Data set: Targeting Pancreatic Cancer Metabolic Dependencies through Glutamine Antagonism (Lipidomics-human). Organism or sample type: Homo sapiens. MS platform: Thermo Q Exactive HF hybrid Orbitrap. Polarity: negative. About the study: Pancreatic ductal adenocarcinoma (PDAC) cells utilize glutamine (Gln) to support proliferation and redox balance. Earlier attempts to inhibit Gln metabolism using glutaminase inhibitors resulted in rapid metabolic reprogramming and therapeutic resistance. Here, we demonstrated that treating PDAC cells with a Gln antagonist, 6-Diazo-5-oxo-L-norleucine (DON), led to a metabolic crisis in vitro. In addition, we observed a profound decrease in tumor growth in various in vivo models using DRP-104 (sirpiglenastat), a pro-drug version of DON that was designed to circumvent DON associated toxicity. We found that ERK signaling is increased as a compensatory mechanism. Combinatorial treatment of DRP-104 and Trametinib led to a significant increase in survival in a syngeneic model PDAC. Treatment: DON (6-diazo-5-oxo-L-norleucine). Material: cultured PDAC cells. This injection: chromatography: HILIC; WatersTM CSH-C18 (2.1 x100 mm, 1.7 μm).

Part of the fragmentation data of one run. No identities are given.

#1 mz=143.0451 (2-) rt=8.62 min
    (77.723,22%)
    (77.733,28%)
    (77.737,24%)
    (77.746,81%)
    (77.766,52%)
    (77.778,37%)
    (77.783,28%)
    (84.008,48%)
    (87.055,82%)
    (115.050,100%)
    (121.454,36%)
    (121.470,63%)
    (121.481,28%)
    (121.498,60%)
    (121.520,76%)
    (121.542,39%)
    (125.035,27%)
    (143.045,32%)

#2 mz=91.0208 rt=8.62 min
    (58.808,2%)
    (59.966,11%)
    (74.990,100%)
    (75.961,6%)
    (77.722,3%)
    (77.731,4%)
    (77.736,4%)
    (77.744,9%)
    (77.757,2%)
    (77.768,11%)
    (77.773,3%)
    (77.778,6%)
    (77.782,3%)
    (91.021,10%)

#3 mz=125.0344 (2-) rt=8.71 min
    (77.721,26%)
    (77.733,39%)
    (77.745,87%)
    (77.768,100%)
    (77.777,44%)
    (77.782,21%)
    (121.429,28%)
    (121.444,30%)
    (121.454,48%)
    (121.467,39%)
    (121.478,56%)
    (121.484,21%)
    (121.491,42%)
    (121.510,57%)
    (121.521,57%)
    (121.540,44%)
    (121.561,19%)
    (125.035,24%)

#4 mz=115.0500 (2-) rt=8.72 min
    (63.106,20%)
    (77.722,30%)
    (77.730,27%)
    (77.735,31%)
    (77.743,83%)
    (77.748,35%)
    (77.757,26%)
    (77.767,100%)
    (77.778,59%)
    (87.055,20%)
    (97.930,35%)
    (121.448,46%)
    (121.474,90%)
    (121.489,51%)
    (121.500,28%)
    (121.511,53%)
    (121.521,42%)
    (121.542,32%)

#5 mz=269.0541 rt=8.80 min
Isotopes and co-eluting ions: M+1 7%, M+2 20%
    (125.035,10%)
    (132.019,10%)
    (143.045,100%)
    (165.026,10%)
    (196.105,10%)
    (211.890,19%)
    (211.913,18%)
    (233.077,25%)

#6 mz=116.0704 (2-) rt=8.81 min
    (77.724,9%)
    (77.733,22%)
    (77.741,14%)
    (77.746,43%)
    (77.754,9%)
    (77.760,12%)
    (77.770,37%)
    (77.781,32%)
    (77.813,9%)
    (82.790,8%)
    (88.695,9%)
    (116.071,100%)
    (121.448,24%)
    (121.473,56%)
    (121.489,21%)
    (121.500,21%)
    (121.521,40%)
    (121.541,24%)

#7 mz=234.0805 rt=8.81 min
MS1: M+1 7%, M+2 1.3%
    (125.034,19%)
    (126.038,15%)
    (143.045,91%)
    (144.049,100%)

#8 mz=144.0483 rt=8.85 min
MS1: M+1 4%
    (64.720,20%)
    (77.725,27%)
    (77.737,31%)
    (77.744,39%)
    (77.750,30%)
    (77.757,20%)
    (77.762,19%)
    (77.767,39%)
    (77.772,58%)
    (77.782,67%)
    (87.055,19%)
    (116.053,35%)
    (121.450,41%)
    (121.475,100%)
    (121.498,62%)
    (121.517,92%)
    (121.528,24%)
    (121.546,30%)

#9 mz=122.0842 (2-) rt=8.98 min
    (53.431,9%)
    (66.415,10%)
    (77.724,15%)
    (77.734,32%)
    (77.744,46%)
    (77.764,14%)
    (77.769,42%)
    (77.776,16%)
    (77.781,15%)
    (78.712,9%)
    (116.437,9%)
    (122.084,100%)

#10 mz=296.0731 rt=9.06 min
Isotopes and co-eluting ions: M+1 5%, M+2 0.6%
    (61.987,100%)
    (77.721,4%)
    (77.734,11%)
    (77.747,14%)
    (77.765,6%)
    (77.770,10%)
    (77.775,6%)
    (77.781,9%)
    (121.450,9%)
    (121.465,6%)
    (121.476,14%)
    (121.491,6%)
    (121.511,9%)
    (121.522,10%)
    (121.531,5%)
    (121.541,8%)
    (175.790,3%)
    (211.411,9%)

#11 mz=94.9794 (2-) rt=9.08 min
    (76.969,100%)
    (94.979,39%)

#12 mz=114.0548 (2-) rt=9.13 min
    (58.626,2%)
    (61.632,3%)
    (77.724,3%)
    (77.733,7%)
    (77.738,5%)
    (77.747,11%)
    (77.757,3%)
    (77.768,16%)
    (77.780,11%)
    (114.055,100%)
    (121.428,3%)
    (121.447,4%)
    (121.456,5%)
    (121.474,17%)
    (121.483,3%)
    (121.492,6%)
    (121.514,14%)
    (121.538,8%)

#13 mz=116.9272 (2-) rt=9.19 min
    (77.722,1%)
    (77.734,3%)
    (77.745,5%)
    (77.751,1%)
    (77.756,2%)
    (77.762,3%)
    (77.766,2%)
    (77.771,3%)
    (77.779,3%)
    (99.925,61%)
    (116.927,100%)
    (121.449,3%)
    (121.472,6%)
    (121.494,4%)
    (121.504,3%)
    (121.511,2%)
    (121.522,3%)
    (121.538,3%)

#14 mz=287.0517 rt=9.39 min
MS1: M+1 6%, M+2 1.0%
    (70.947,4%)
    (98.990,4%)
    (111.019,100%)
    (216.050,5%)

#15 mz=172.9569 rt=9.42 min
    (76.969,5%)
    (154.914,2%)
    (154.946,100%)
    (172.957,9%)

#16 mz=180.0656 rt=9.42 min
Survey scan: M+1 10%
    (72.008,15%)
    (74.024,2%)
    (93.033,16%)
    (106.041,2%)
    (107.049,2%)
    (119.049,31%)
    (136.076,2%)
    (162.055,1%)
    (163.039,65%)
    (163.081,1%)
    (180.066,100%)

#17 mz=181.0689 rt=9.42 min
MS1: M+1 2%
    (72.008,14%)
    (73.011,3%)
    (91.117,4%)
    (91.974,4%)
    (93.033,8%)
    (94.037,13%)
    (120.052,25%)
    (164.042,73%)
    (181.069,100%)

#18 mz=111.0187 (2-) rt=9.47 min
    (77.723,21%)
    (77.734,58%)
    (77.741,21%)
    (77.746,81%)
    (77.757,31%)
    (77.766,26%)
    (77.772,56%)
    (77.780,61%)
    (77.803,24%)
    (111.019,96%)
    (121.449,29%)
    (121.462,22%)
    (121.470,68%)
    (121.481,30%)
    (121.492,62%)
    (121.503,27%)
    (121.519,100%)
    (121.537,34%)

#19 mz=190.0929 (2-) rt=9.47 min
    (75.012,15%)
    (77.731,3%)
    (77.736,5%)
    (77.747,6%)
    (77.768,8%)
    (77.777,4%)
    (99.053,13%)
    (113.064,3%)
    (121.452,4%)
    (121.465,3%)
    (121.475,8%)
    (121.498,5%)
    (121.517,8%)
    (121.533,3%)
    (121.542,2%)
    (127.076,26%)
    (172.069,52%)
    (190.093,100%)

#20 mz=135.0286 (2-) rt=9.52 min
    (72.992,11%)
    (75.008,100%)
    (77.735,19%)
    (77.743,12%)
    (77.749,25%)
    (77.767,16%)
    (77.772,14%)
    (77.776,9%)
    (77.782,16%)
    (121.453,17%)
    (121.478,34%)
    (121.493,20%)
    (121.503,10%)
    (121.513,20%)
    (121.524,19%)
    (121.532,12%)
    (121.543,11%)
    (135.029,35%)

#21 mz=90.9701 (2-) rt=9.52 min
    (59.966,12%)
    (74.990,100%)
    (75.961,8%)
    (77.720,2%)
    (77.733,6%)
    (77.746,9%)
    (77.764,3%)
    (77.769,8%)
    (77.774,3%)
    (77.779,6%)
    (90.970,18%)
    (93.000,67%)

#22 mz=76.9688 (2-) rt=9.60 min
    (59.966,4%)
    (76.969,100%)
    (93.482,1%)
    (94.979,25%)

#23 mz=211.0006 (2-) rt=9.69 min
    (62.963,3%)
    (77.735,4%)
    (77.744,2%)
    (77.749,3%)
    (77.769,6%)
    (77.780,5%)
    (78.958,32%)
    (96.968,6%)
    (120.969,7%)
    (121.447,2%)
    (121.457,3%)
    (121.473,7%)
    (121.501,3%)
    (121.512,2%)
    (121.523,5%)
    (121.544,3%)
    (211.001,100%)
    (213.332,3%)

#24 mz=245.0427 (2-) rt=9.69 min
    (77.726,8%)
    (77.734,13%)
    (77.739,9%)
    (77.747,22%)
    (77.769,19%)
    (77.774,8%)
    (77.780,16%)
    (78.958,76%)
    (121.457,13%)
    (121.470,18%)
    (121.481,7%)
    (121.497,15%)
    (121.516,24%)
    (121.534,10%)
    (152.995,62%)
    (171.005,26%)
    (212.424,10%)
    (245.043,100%)

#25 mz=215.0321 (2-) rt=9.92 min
    (71.013,24%)
    (72.572,20%)
    (77.721,21%)
    (77.733,63%)
    (77.745,93%)
    (77.763,25%)
    (77.768,100%)
    (77.778,74%)
    (89.023,38%)
    (93.483,26%)
    (121.451,48%)
    (121.465,29%)
    (121.475,73%)
    (121.489,53%)
    (121.509,57%)
    (121.519,79%)
    (121.538,45%)
    (213.209,47%)

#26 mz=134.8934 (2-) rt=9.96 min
    (77.737,1%)
    (77.747,3%)
    (77.762,2%)
    (77.770,2%)
    (77.775,2%)
    (77.782,1%)
    (99.925,12%)
    (121.447,1%)
    (121.457,1%)
    (121.466,1%)
    (121.477,3%)
    (121.497,3%)
    (121.506,2%)
    (121.511,1%)
    (121.522,2%)
    (121.530,1%)
    (121.537,1%)
    (134.893,100%)

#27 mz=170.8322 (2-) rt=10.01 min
    (77.731,1%)
    (77.736,1%)
    (77.741,1%)
    (77.746,2%)
    (77.764,1%)
    (77.769,1%)
    (77.776,1%)
    (121.453,1%)
    (121.472,2%)
    (121.493,1%)
    (121.519,2%)
    (121.533,1%)
    (121.543,1%)
    (170.832,100%)

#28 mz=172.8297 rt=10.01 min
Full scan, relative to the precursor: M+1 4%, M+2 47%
    (154.946,6%)
    (172.830,100%)

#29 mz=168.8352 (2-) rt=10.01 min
    (77.733,1%)
    (77.747,1%)
    (77.752,1%)
    (77.761,1%)
    (77.768,2%)
    (77.773,1%)
    (77.779,1%)
    (77.784,1%)
    (121.453,1%)
    (121.469,2%)
    (121.488,1%)
    (121.497,1%)
    (121.506,1%)
    (121.520,2%)
    (121.529,1%)
    (121.542,1%)
    (168.835,100%)

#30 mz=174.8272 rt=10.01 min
    (77.725,1%)
    (77.734,2%)
    (77.740,1%)
    (77.744,1%)
    (77.749,2%)
    (77.770,1%)
    (77.774,2%)
    (77.782,1%)
    (92.063,1%)
    (121.456,2%)
    (121.475,3%)
    (121.493,2%)
    (121.503,1%)
    (121.516,3%)
    (121.526,1%)
    (121.539,2%)
    (174.827,100%)

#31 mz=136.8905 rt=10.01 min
    (91.116,1%)
    (99.925,13%)
    (101.923,1%)
    (136.890,100%)

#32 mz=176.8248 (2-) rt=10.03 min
    (77.725,2%)
    (77.737,5%)
    (77.747,8%)
    (77.766,6%)
    (77.775,3%)
    (77.780,7%)
    (77.788,2%)
    (77.793,2%)
    (97.299,2%)
    (121.411,2%)
    (121.455,6%)
    (121.475,11%)
    (121.496,7%)
    (121.512,4%)
    (121.523,6%)
    (121.538,5%)
    (121.555,2%)
    (176.825,100%)

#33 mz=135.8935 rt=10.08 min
    (76.942,1%)
    (82.983,1%)
    (100.925,12%)
    (135.894,100%)

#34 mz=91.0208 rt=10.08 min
    (59.966,10%)
    (74.990,100%)
    (75.961,6%)
    (77.721,3%)
    (77.733,6%)
    (77.744,10%)
    (77.757,3%)
    (77.766,4%)
    (77.771,8%)
    (77.780,7%)
    (81.486,2%)
    (83.505,2%)
    (91.021,9%)

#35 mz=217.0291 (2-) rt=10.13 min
    (77.726,34%)
    (77.733,36%)
    (77.738,45%)
    (77.744,36%)
    (77.749,55%)
    (77.769,97%)
    (77.778,39%)
    (77.783,32%)
    (78.917,28%)
    (121.433,30%)
    (121.456,58%)
    (121.467,27%)
    (121.478,100%)
    (121.500,63%)
    (121.517,97%)
    (121.534,36%)
    (121.544,46%)
    (213.415,36%)

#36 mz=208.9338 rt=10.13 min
    (77.723,26%)
    (77.735,62%)
    (77.746,88%)
    (77.764,38%)
    (77.769,100%)
    (77.779,51%)
    (77.789,18%)
    (121.430,23%)
    (121.454,52%)
    (121.468,43%)
    (121.479,74%)
    (121.492,36%)
    (121.511,67%)
    (121.522,85%)
    (121.530,21%)
    (121.541,43%)
    (154.947,28%)
    (172.957,18%)

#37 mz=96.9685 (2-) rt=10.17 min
    (63.632,12%)
    (63.922,12%)
    (73.956,11%)
    (77.722,19%)
    (77.737,22%)
    (77.747,64%)
    (77.756,20%)
    (77.770,72%)
    (77.782,25%)
    (77.791,18%)
    (78.958,100%)
    (78.966,92%)
    (78.973,17%)

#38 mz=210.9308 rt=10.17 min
    (77.723,23%)
    (77.734,42%)
    (77.745,65%)
    (77.751,38%)
    (77.757,31%)
    (77.762,37%)
    (77.770,80%)
    (77.779,48%)
    (77.784,33%)
    (105.796,19%)
    (121.452,53%)
    (121.475,100%)
    (121.496,66%)
    (121.506,51%)
    (121.524,73%)
    (121.540,48%)
    (189.062,17%)

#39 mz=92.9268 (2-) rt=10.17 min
    (61.181,7%)
    (74.989,14%)
    (76.986,11%)
    (77.724,16%)
    (77.735,28%)
    (77.746,40%)
    (77.757,11%)
    (77.771,40%)
    (77.775,9%)
    (77.780,26%)
    (77.785,12%)
    (88.639,8%)
    (92.927,100%)

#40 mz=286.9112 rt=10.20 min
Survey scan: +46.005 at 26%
    (56.958,4%)
    (62.928,4%)
    (109.038,4%)
    (112.075,4%)
    (182.083,4%)
    (214.913,27%)
    (232.899,8%)
    (232.924,100%)

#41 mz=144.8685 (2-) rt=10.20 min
    (77.725,5%)
    (77.736,9%)
    (77.741,6%)
    (77.746,13%)
    (77.765,9%)
    (77.770,9%)
    (77.773,10%)
    (77.778,7%)
    (121.446,9%)
    (121.456,6%)
    (121.467,13%)
    (121.477,6%)
    (121.498,8%)
    (121.504,11%)
    (121.514,13%)
    (121.530,10%)
    (121.540,8%)
    (144.869,100%)

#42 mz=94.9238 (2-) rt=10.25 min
    (76.969,100%)
    (77.771,3%)
    (94.924,8%)

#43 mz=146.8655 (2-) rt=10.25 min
    (77.725,4%)
    (77.736,8%)
    (77.748,12%)
    (77.760,4%)
    (77.770,14%)
    (77.779,5%)
    (77.784,4%)
    (77.793,3%)
    (121.432,4%)
    (121.455,7%)
    (121.478,13%)
    (121.491,5%)
    (121.502,9%)
    (121.519,16%)
    (121.537,4%)
    (121.546,4%)
    (130.472,2%)
    (146.866,100%)

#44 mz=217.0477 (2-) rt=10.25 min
    (77.734,46%)
    (77.739,22%)
    (77.742,22%)
    (77.747,89%)
    (77.765,30%)
    (77.771,73%)
    (77.775,28%)
    (77.781,55%)
    (121.451,38%)
    (121.475,100%)
    (121.501,36%)
    (121.510,45%)
    (121.522,78%)
    (121.530,24%)
    (121.542,41%)
    (181.070,24%)
    (213.145,21%)
    (213.165,26%)

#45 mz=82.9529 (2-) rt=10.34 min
    (66.958,11%)
    (77.712,1%)
    (77.721,1%)
    (77.725,1%)
    (77.733,2%)
    (77.741,2%)
    (77.745,4%)
    (77.752,1%)
    (77.758,1%)
    (77.768,4%)
    (77.774,2%)
    (77.783,2%)
    (82.953,100%)
    (87.023,1%)

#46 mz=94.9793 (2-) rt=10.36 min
    (76.969,100%)
    (77.770,3%)
    (94.979,34%)

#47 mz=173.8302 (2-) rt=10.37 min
    (77.725,4%)
    (77.737,7%)
    (77.742,3%)
    (77.748,10%)
    (77.767,9%)
    (77.773,9%)
    (77.781,6%)
    (121.454,8%)
    (121.476,13%)
    (121.484,4%)
    (121.498,6%)
    (121.506,4%)
    (121.514,9%)
    (121.525,9%)
    (121.542,6%)
    (136.861,13%)
    (155.946,3%)
    (173.830,100%)

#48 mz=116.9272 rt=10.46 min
    (64.093,2%)
    (99.925,60%)
    (116.927,100%)

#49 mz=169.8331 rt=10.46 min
    (132.867,34%)
    (134.864,100%)
    (169.833,24%)

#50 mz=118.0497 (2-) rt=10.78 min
    (72.008,47%)
    (74.024,100%)
    (77.731,2%)
    (77.736,2%)
    (77.743,4%)
    (77.765,4%)
    (77.771,3%)
    (77.781,4%)
    (100.924,3%)
    (118.050,16%)
    (121.450,3%)
    (121.474,7%)
    (121.488,2%)
    (121.499,3%)
    (121.518,7%)
    (121.537,3%)

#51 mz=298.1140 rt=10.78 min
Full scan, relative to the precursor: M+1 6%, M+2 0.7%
    (72.008,9%)
    (74.023,8%)
    (118.050,100%)
    (161.127,6%)
    (214.889,13%)

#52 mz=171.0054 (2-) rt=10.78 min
    (77.720,2%)
    (77.730,3%)
    (77.735,4%)
    (77.744,8%)
    (77.766,6%)
    (77.778,5%)
    (77.790,2%)
    (78.958,100%)
    (96.959,3%)
    (96.968,5%)
    (121.448,5%)
    (121.466,6%)
    (121.477,4%)
    (121.496,5%)
    (121.520,6%)
    (121.533,3%)
    (121.542,3%)
    (171.007,15%)

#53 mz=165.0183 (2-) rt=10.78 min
    (75.007,3%)
    (77.734,6%)
    (77.744,11%)
    (77.755,3%)
    (77.767,11%)
    (77.779,6%)
    (121.028,100%)
    (121.052,3%)
    (121.427,3%)
    (121.447,5%)
    (121.465,6%)
    (121.476,5%)
    (121.485,4%)
    (121.497,8%)
    (121.510,6%)
    (121.521,4%)
    (121.535,5%)
    (165.019,10%)

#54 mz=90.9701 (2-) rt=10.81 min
    (59.966,15%)
    (74.990,100%)
    (75.961,6%)
    (75.966,2%)
    (77.725,4%)
    (77.732,4%)
    (77.737,4%)
    (77.745,9%)
    (77.758,4%)
    (77.762,2%)
    (77.768,11%)
    (77.778,5%)
    (77.789,2%)
    (90.970,25%)
    (93.000,61%)

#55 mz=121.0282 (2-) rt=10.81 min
    (51.413,22%)
    (56.078,16%)
    (57.337,17%)
    (59.290,17%)
    (67.514,16%)
    (77.722,34%)
    (77.734,54%)
    (77.742,30%)
    (77.747,90%)
    (77.753,17%)
    (77.760,21%)
    (77.769,100%)
    (77.779,68%)
    (79.644,19%)
    (98.978,18%)
    (103.419,18%)
    (121.028,58%)

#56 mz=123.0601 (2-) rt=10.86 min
    (75.012,52%)
    (77.027,100%)
    (77.723,18%)
    (77.733,46%)
    (77.743,40%)
    (77.748,29%)
    (77.758,18%)
    (77.765,49%)
    (77.771,30%)
    (77.778,49%)
    (121.445,33%)
    (121.455,30%)
    (121.475,75%)
    (121.494,65%)
    (121.519,79%)
    (121.533,21%)
    (121.543,29%)
    (123.061,20%)

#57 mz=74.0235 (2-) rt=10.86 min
    (50.533,3%)
    (58.164,3%)
    (62.323,3%)
    (74.024,100%)
    (77.722,5%)
    (77.732,7%)
    (77.737,7%)
    (77.746,18%)
    (77.751,5%)
    (77.756,4%)
    (77.767,19%)
    (77.772,7%)
    (77.779,14%)
    (77.784,4%)
    (77.791,5%)
    (81.564,3%)

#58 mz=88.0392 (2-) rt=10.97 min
    (75.877,6%)
    (77.724,12%)
    (77.732,10%)
    (77.736,13%)
    (77.744,16%)
    (77.749,10%)
    (77.752,7%)
    (77.757,9%)
    (77.767,27%)
    (77.772,11%)
    (77.777,17%)
    (77.782,12%)
    (85.444,6%)
    (88.039,100%)
    (93.480,8%)
    (99.129,6%)

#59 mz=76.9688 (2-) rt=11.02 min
    (53.999,1%)
    (54.335,1%)
    (55.706,1%)
    (58.556,1%)
    (59.966,6%)
    (65.836,1%)
    (76.969,100%)
    (87.071,1%)
    (94.979,25%)

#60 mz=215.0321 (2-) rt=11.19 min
    (77.724,24%)
    (77.735,58%)
    (77.745,76%)
    (77.756,18%)
    (77.768,100%)
    (77.781,54%)
    (105.996,17%)
    (121.407,17%)
    (121.450,40%)
    (121.469,62%)
    (121.479,41%)
    (121.489,32%)
    (121.500,54%)
    (121.514,79%)
    (121.539,51%)
    (125.128,16%)
    (213.216,47%)
    (227.037,18%)

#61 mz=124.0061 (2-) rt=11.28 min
    (79.956,100%)
    (124.006,69%)

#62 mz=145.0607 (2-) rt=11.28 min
    (74.023,27%)
    (77.733,32%)
    (77.744,46%)
    (77.762,20%)
    (77.766,19%)
    (77.771,33%)
    (77.780,41%)
    (84.044,42%)
    (109.039,23%)
    (121.447,27%)
    (121.470,54%)
    (121.493,37%)
    (121.505,36%)
    (121.522,34%)
    (121.539,29%)
    (127.050,100%)
    (128.034,48%)
    (145.061,74%)

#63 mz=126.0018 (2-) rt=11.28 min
    (77.701,3%)
    (77.713,3%)
    (77.721,3%)
    (77.733,4%)
    (77.737,5%)
    (77.744,12%)
    (77.756,5%)
    (77.770,8%)
    (77.779,9%)
    (81.952,100%)
    (81.960,14%)
    (121.449,6%)
    (121.472,16%)
    (121.495,14%)
    (121.512,9%)
    (121.523,7%)
    (121.539,5%)
    (126.002,59%)

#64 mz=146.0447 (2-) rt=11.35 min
    (77.732,4%)
    (77.737,5%)
    (77.747,10%)
    (77.757,5%)
    (77.762,4%)
    (77.765,4%)
    (77.770,8%)
    (77.778,7%)
    (102.055,100%)
    (121.428,5%)
    (121.449,6%)
    (121.468,9%)
    (121.479,7%)
    (121.499,7%)
    (121.514,14%)
    (121.539,8%)
    (128.034,46%)
    (146.045,22%)

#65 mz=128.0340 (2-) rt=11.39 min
    (77.722,9%)
    (77.736,26%)
    (77.744,10%)
    (77.749,31%)
    (77.757,13%)
    (77.768,33%)
    (77.773,17%)
    (77.779,12%)
    (77.784,14%)
    (121.428,9%)
    (121.455,23%)
    (121.470,23%)
    (121.481,18%)
    (121.497,34%)
    (121.518,48%)
    (121.529,14%)
    (121.539,17%)
    (128.034,100%)

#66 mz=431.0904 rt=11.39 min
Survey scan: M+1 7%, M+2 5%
    (79.956,52%)
    (121.955,9%)
    (124.006,71%)
    (143.046,22%)
    (209.837,60%)
    (272.090,9%)
    (306.076,100%)

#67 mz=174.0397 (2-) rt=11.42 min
    (58.029,28%)
    (59.013,13%)
    (71.013,7%)
    (77.731,5%)
    (77.744,9%)
    (77.769,7%)
    (77.780,5%)
    (88.039,100%)
    (112.039,8%)
    (114.018,19%)
    (115.002,17%)
    (121.471,11%)
    (121.497,6%)
    (121.516,10%)
    (121.538,5%)
    (130.050,31%)
    (156.029,7%)
    (174.040,33%)

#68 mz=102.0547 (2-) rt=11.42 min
    (50.348,10%)
    (59.337,11%)
    (75.081,11%)
    (77.710,12%)
    (77.722,12%)
    (77.733,32%)
    (77.744,54%)
    (77.750,26%)
    (77.756,19%)
    (77.770,51%)
    (77.779,46%)
    (77.818,12%)
    (86.969,14%)
    (93.485,15%)
    (102.055,100%)
    (104.637,11%)

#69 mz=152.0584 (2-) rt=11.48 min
    (77.735,6%)
    (77.745,9%)
    (77.756,3%)
    (77.761,4%)
    (77.770,8%)
    (77.778,3%)
    (77.782,3%)
    (89.042,3%)
    (107.065,100%)
    (121.454,3%)
    (121.458,3%)
    (121.477,8%)
    (121.497,7%)
    (121.513,7%)
    (121.524,4%)
    (121.539,6%)
    (134.048,57%)
    (152.058,43%)

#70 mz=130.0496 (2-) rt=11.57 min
    (58.029,97%)
    (77.723,12%)
    (77.736,14%)
    (77.742,22%)
    (77.749,19%)
    (77.765,22%)
    (77.771,12%)
    (77.781,23%)
    (88.039,100%)
    (121.453,16%)
    (121.467,25%)
    (121.479,24%)
    (121.491,27%)
    (121.504,22%)
    (121.512,24%)
    (121.522,23%)
    (121.541,21%)
    (130.050,10%)

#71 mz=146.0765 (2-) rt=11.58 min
    (77.745,3%)
    (77.764,3%)
    (77.772,3%)
    (77.777,3%)
    (102.055,100%)
    (121.471,5%)
    (121.492,4%)
    (121.508,3%)
    (121.518,3%)
    (128.034,41%)

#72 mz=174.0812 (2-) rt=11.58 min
    (58.029,28%)
    (59.013,14%)
    (70.029,2%)
    (71.013,7%)
    (88.039,100%)
    (96.992,4%)
    (112.039,7%)
    (114.018,20%)
    (115.002,16%)
    (121.514,3%)
    (130.050,35%)
    (132.029,2%)
    (156.029,7%)

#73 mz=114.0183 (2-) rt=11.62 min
    (67.625,10%)
    (71.013,100%)
    (72.008,28%)
    (77.722,18%)
    (77.732,27%)
    (77.736,11%)
    (77.742,36%)
    (77.747,20%)
    (77.766,47%)
    (77.779,35%)
    (93.480,12%)
    (114.019,11%)
    (120.359,10%)
    (121.449,26%)
    (121.469,53%)
    (121.489,39%)
    (121.515,63%)
    (121.540,22%)

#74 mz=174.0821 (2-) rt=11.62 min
    (58.029,30%)
    (59.013,15%)
    (70.029,2%)
    (71.013,6%)
    (77.767,3%)
    (88.039,100%)
    (96.992,4%)
    (112.039,7%)
    (114.018,20%)
    (115.002,15%)
    (121.469,3%)
    (121.491,2%)
    (121.518,2%)
    (130.050,33%)
    (156.029,7%)
